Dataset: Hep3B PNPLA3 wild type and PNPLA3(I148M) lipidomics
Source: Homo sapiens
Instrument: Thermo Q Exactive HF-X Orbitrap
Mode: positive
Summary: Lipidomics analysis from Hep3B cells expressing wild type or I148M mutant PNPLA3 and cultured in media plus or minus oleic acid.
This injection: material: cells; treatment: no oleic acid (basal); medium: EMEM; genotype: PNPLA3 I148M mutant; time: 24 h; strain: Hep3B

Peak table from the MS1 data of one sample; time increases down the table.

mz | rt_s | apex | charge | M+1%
883.7147 | 1226 | 6.0e6 | 1 | 66
1693.5222 | 1226 | 5.4e6 | 1 | 107
870.2378 | 1226 | 2.9e6 | - | -
666.6011 | 1226 | 2.1e6 | - | -
617.5492 | 1226 | 1.7e6 | - | -
1751.5122 | 1226 | 1.4e6 | - | -
760.5836 | 1226 | 1.3e6 | - | -
1726.4937 | 1226 | 1.2e6 | - | -
556.4415 | 1226 | 1.0e6 | - | -
1028.8638 | 1227 | 5.0e6 | 1 | 98
1713.4961 | 1227 | 3.7e6 | 1 | 52
905.8369 | 1227 | 2.6e6 | - | -
862.3189 | 1227 | 1.4e6 | - | -
1686.4747 | 1228 | 3.9e6 | 1 | 108
759.6722 | 1228 | 2.2e6 | - | -
215.6923 | 1228 | 1.5e6 | - | -
215.9433 | 1228 | 1.2e6 | - | -
1796.5749 | 1228 | 1.2e6 | - | -
591.5339 | 1229 | 4.6e6 | 1 | 49
843.8885 | 1229 | 1.8e6 | - | -
209.1885 | 1229 | 1.5e6 | - | -
215.6981 | 1229 | 1.1e6 | - | -
209.4394 | 1229 | 1.0e6 | - | -
857.6987 | 1230 | 6.1e6 | 1 | 68
1660.4607 | 1230 | 4.9e6 | 1 | 113
1769.5517 | 1230 | 1.9e6 | 1 | 145
955.7748 | 1230 | 1.8e6 | 1 | 61
844.9035 | 1230 | 1.2e6 | - | -
991.8486 | 1230 | 9.8e5 | - | -
600.4679 | 1230 | 9.7e5 | - | -
1743.5401 | 1231 | 3.2e6 | 1 | 100
1635.4453 | 1231 | 2.4e6 | - | -
313.3209 | 1231 | 2.0e6 | - | -
683.6567 | 1231 | 2.0e6 | - | -
829.7408 | 1231 | 1.8e6 | - | -
540.4469 | 1231 | 1.2e6 | - | -
209.1941 | 1231 | 1.1e6 | - | -
830.7322 | 1231 | 9.4e5 | - | -
866.7807 | 1232 | 5.6e6 | 1 | 77
565.5149 | 1232 | 5.3e6 | 1 | 38
